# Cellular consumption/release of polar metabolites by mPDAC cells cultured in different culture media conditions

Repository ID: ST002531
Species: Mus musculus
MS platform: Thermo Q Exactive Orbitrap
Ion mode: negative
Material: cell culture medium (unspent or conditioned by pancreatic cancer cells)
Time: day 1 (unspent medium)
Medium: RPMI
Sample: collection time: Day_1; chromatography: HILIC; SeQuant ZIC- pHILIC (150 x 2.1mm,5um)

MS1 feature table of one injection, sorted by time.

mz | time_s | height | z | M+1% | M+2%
273.885 | 861 | 6.0e4 | - | - | -
94.977 | 861 | 4.6e4 | - | - | -
368.874 | 861 | 2.3e4 | - | - | -
423.939 | 861 | 2.0e4 | - | - | -
94.994 | 862 | 1.2e5 | - | - | -
172.971 | 862 | 7.7e4 | - | - | -
192.913 | 862 | 7.4e4 | - | - | -
136.045 | 862 | 4.9e4 | - | - | -
274.882 | 862 | 3.8e4 | - | - | -
372.869 | 862 | 1.8e4 | - | - | -
234.923 | 864 | 1.4e5 | - | - | -
104.004 | 864 | 2.9e4 | - | - | -
523.371 | 864 | 2.2e4 | - | - | -
175.963 | 864 | 1.8e4 | - | - | -
290.896 | 865 | 5.0e4 | - | - | -
301.053 | 865 | 3.9e4 | - | - | -
83.037 | 865 | 2.7e4 | - | - | -
523.383 | 865 | 1.9e4 | - | - | -
172.952 | 868 | 8.3e4 | - | - | -
475.165 | 868 | 2.6e4 | - | - | -
136.938 | 869 | 3.8e4 | - | - | -
211.099 | 869 | 2.2e4 | - | - | -
343.066 | 869 | 2.0e4 | - | - | -
235.080 | 870 | 6.4e4 | - | - | -
391.183 | 870 | 5.8e4 | - | - | -
172.967 | 870 | 5.3e4 | - | - | -
279.071 | 870 | 4.6e4 | - | - | -
221.156 | 871 | 2.6e4 | - | - | -
340.997 | 871 | 2.6e4 | - | - | -
94.922 | 871 | 2.4e4 | - | - | -
159.606 | 871 | 2.0e4 | - | - | -
173.097 | 873 | 9.2e4 | - | - | -
154.063 | 873 | 4.2e4 | - | - | -
137.992 | 873 | 3.2e4 | - | - | -
662.396 | 873 | 2.0e4 | - | - | -
423.933 | 873 | 1.8e4 | - | - | -
335.030 | 874 | 2.7e4 | - | - | -
397.203 | 875 | 2.5e4 | - | - | -
293.065 | 875 | 2.3e4 | - | - | -
85.193 | 875 | 1.8e4 | - | - | -
98.808 | 875 | 1.7e4 | - | - | -
94.994 | 876 | 1.4e5 | - | - | -
178.123 | 876 | 9.0e4 | - | - | -
115.004 | 876 | 4.8e4 | - | - | -
865.178 | 876 | 2.4e4 | - | - | -
739.409 | 876 | 1.9e4 | - | - | -
95.985 | 876 | 1.8e4 | - | - | -
521.331 | 877 | 2.1e5 | - | - | -
156.079 | 877 | 1.2e5 | - | - | -
169.100 | 877 | 1.1e5 | - | - | -
543.313 | 877 | 7.7e4 | 1 | 29 | -
145.063 | 877 | 6.1e4 | - | - | -
104.004 | 877 | 3.9e4 | - | - | -
347.072 | 877 | 3.7e4 | - | - | -
100.041 | 877 | 2.0e4 | - | - | -
584.335 | 877 | 2.0e4 | - | - | -
533.371 | 877 | 1.8e4 | - | - | -
173.098 | 879 | 1.2e5 | - | - | -
173.112 | 879 | 8.2e4 | - | - | -
201.108 | 879 | 5.5e4 | - | - | -
701.466 | 879 | 4.2e4 | - | - | -
565.296 | 879 | 3.8e4 | - | - | -
717.429 | 879 | 3.8e4 | - | - | -
118.052 | 879 | 2.5e4 | - | - | -
571.316 | 879 | 2.0e4 | - | - | -
136.100 | 880 | 1.3e5 | - | - | -
353.239 | 880 | 1.1e5 | - | - | -
695.447 | 880 | 6.6e4 | 1 | 45 | -
159.551 | 880 | 3.4e4 | - | - | -
251.096 | 880 | 2.7e4 | - | - | -
373.069 | 880 | 2.1e4 | - | - | -
453.183 | 880 | 1.8e4 | - | - | -
174.103 | 881 | 1.8e5 | 1 | 8 | -
527.351 | 881 | 1.0e5 | 1 | 20 | -
173.099 | 881 | 9.4e4 | - | - | -
583.333 | 881 | 6.7e4 | - | - | -
522.334 | 881 | 4.8e4 | - | - | -
159.549 | 881 | 3.9e4 | - | - | -
589.352 | 881 | 3.4e4 | - | - | -
173.090 | 881 | 2.8e4 | - | - | -
409.733 | 881 | 2.6e4 | - | - | -
723.447 | 881 | 2.1e4 | - | - | -
159.488 | 881 | 2.0e4 | - | - | -
369.201 | 882 | 1.9e5 | - | - | -
257.088 | 882 | 7.8e4 | - | - | -
180.123 | 882 | 3.8e4 | - | - | -
549.333 | 882 | 3.5e4 | - | - | -
178.061 | 882 | 3.0e4 | - | - | -
154.088 | 882 | 1.8e4 | - | - | -
94.972 | 883 | 5.1e4 | - | - | -
485.029 | 883 | 2.3e4 | - | - | -
173.130 | 883 | 1.9e4 | - | - | -
350.358 | 883 | 1.7e4 | - | - | -
335.058 | 884 | 2.3e4 | - | - | -
523.378 | 884 | 2.0e4 | - | - | -
294.402 | 884 | 1.8e4 | - | - | -
94.994 | 886 | 1.6e5 | - | - | -
375.221 | 886 | 6.6e4 | - | - | -
370.204 | 886 | 2.9e4 | - | - | -
409.201 | 886 | 2.4e4 | - | - | -
71.014 | 886 | 1.7e4 | - | - | -
638.178 | 887 | 2.9e4 | - | - | -
95.041 | 887 | 2.2e4 | - | - | -
77.970 | 887 | 2.2e4 | - | - | -
94.922 | 887 | 2.1e4 | - | - | -
231.008 | 887 | 1.9e4 | - | - | -
271.083 | 888 | 2.5e4 | - | - | -
523.371 | 889 | 1.9e4 | - | - | -
172.971 | 890 | 5.9e4 | - | - | -
138.984 | 890 | 2.1e4 | - | - | -
229.063 | 890 | 2.0e4 | - | - | -
424.015 | 892 | 3.1e4 | - | - | -
138.021 | 892 | 2.2e4 | - | - | -
408.668 | 892 | 2.0e4 | - | - | -
662.409 | 892 | 1.9e4 | - | - | -
159.492 | 892 | 1.9e4 | - | - | -
175.956 | 893 | 3.6e4 | - | - | -
124.002 | 893 | 2.3e4 | - | - | -
523.384 | 893 | 1.8e4 | - | - | -
638.193 | 894 | 3.0e4 | - | - | -
172.952 | 895 | 7.2e4 | - | - | -
194.896 | 895 | 2.4e4 | - | - | -
865.185 | 896 | 2.2e4 | - | - | -
388.895 | 896 | 1.7e4 | - | - | -
94.993 | 898 | 1.6e5 | - | - | -
137.037 | 898 | 1.8e4 | - | - | -
115.005 | 899 | 3.6e4 | - | - | -
423.939 | 899 | 1.9e4 | - | - | -
159.553 | 901 | 2.2e4 | - | - | -
74.025 | 901 | 2.2e4 | - | - | -
137.988 | 901 | 1.9e4 | - | - | -
237.873 | 902 | 3.8e4 | - | - | -
369.874 | 902 | 2.8e4 | - | - | -
164.037 | 902 | 2.0e4 | - | - | -
335.061 | 902 | 1.9e4 | - | - | -
360.891 | 902 | 1.8e4 | - | - | -
116.934 | 904 | 1.7e4 | - | - | -
115.921 | 905 | 2.5e4 | - | - | -
314.933 | 905 | 2.5e4 | - | - | -
294.181 | 905 | 2.0e4 | - | - | -
294.891 | 905 | 2.0e4 | - | - | -
133.925 | 905 | 1.9e4 | - | - | -
123.990 | 905 | 1.8e4 | - | - | -
103.702 | 905 | 1.7e4 | - | - | -
87.316 | 905 | 1.7e4 | - | - | -
638.184 | 906 | 2.9e4 | - | - | -
172.981 | 906 | 2.7e4 | - | - | -
172.937 | 906 | 2.5e4 | - | - | -
371.871 | 906 | 2.2e4 | - | - | -
294.403 | 906 | 2.0e4 | - | - | -
194.933 | 906 | 1.8e4 | - | - | -
133.993 | 906 | 1.8e4 | - | - | -
210.902 | 906 | 1.7e4 | - | - | -
200.953 | 906 | 1.7e4 | - | - | -
94.989 | 911 | 3.0e4 | - | - | -
140.073 | 911 | 2.1e4 | - | - | -
224.918 | 911 | 2.0e4 | - | - | -
662.396 | 912 | 2.2e4 | - | - | -
194.915 | 913 | 3.6e4 | - | - | -
239.873 | 913 | 2.4e4 | - | - | -
275.882 | 913 | 2.1e4 | - | - | -
194.954 | 913 | 2.1e4 | - | - | -
429.840 | 913 | 2.1e4 | - | - | -
103.702 | 913 | 1.9e4 | - | - | -
553.836 | 914 | 2.0e4 | - | - | -
159.490 | 914 | 2.0e4 | - | - | -
116.925 | 914 | 1.8e4 | - | - | -
175.963 | 914 | 1.7e4 | - | - | -
200.953 | 914 | 1.7e4 | - | - | -
118.928 | 915 | 6.9e4 | - | - | -
523.383 | 915 | 2.0e4 | - | - | -
235.923 | 915 | 1.8e4 | - | - | -
436.860 | 915 | 1.8e4 | - | - | -
94.994 | 917 | 1.6e5 | - | - | -
154.961 | 917 | 2.1e4 | - | - | -
447.852 | 917 | 1.8e4 | - | - | -
448.849 | 917 | 1.8e4 | - | - | -
368.874 | 918 | 7.5e4 | - | - | -
194.898 | 918 | 4.7e4 | - | - | -
99.926 | 918 | 2.9e4 | - | - | -
193.912 | 918 | 1.8e4 | - | - | -
290.896 | 919 | 1.6e5 | - | - | -
114.935 | 920 | 1.0e5 | - | - | -
553.866 | 920 | 2.0e4 | - | - | -
350.360 | 920 | 1.9e4 | - | - | -
156.068 | 920 | 1.8e4 | - | - | -
159.487 | 920 | 1.8e4 | - | - | -
274.882 | 921 | 1.3e5 | - | - | -
270.891 | 921 | 8.4e4 | - | - | -
176.896 | 921 | 3.8e4 | - | - | -
87.316 | 921 | 1.8e4 | - | - | -
94.978 | 923 | 9.1e4 | - | - | -
115.004 | 923 | 3.6e4 | - | - | -
112.986 | 923 | 1.9e4 | - | - | -
146.047 | 923 | 1.8e4 | - | - | -
350.364 | 923 | 1.7e4 | - | - | -
159.545 | 924 | 4.0e4 | - | - | -
291.896 | 924 | 3.9e4 | - | - | -
94.968 | 924 | 2.9e4 | - | - | -
194.920 | 924 | 2.1e4 | - | - | -
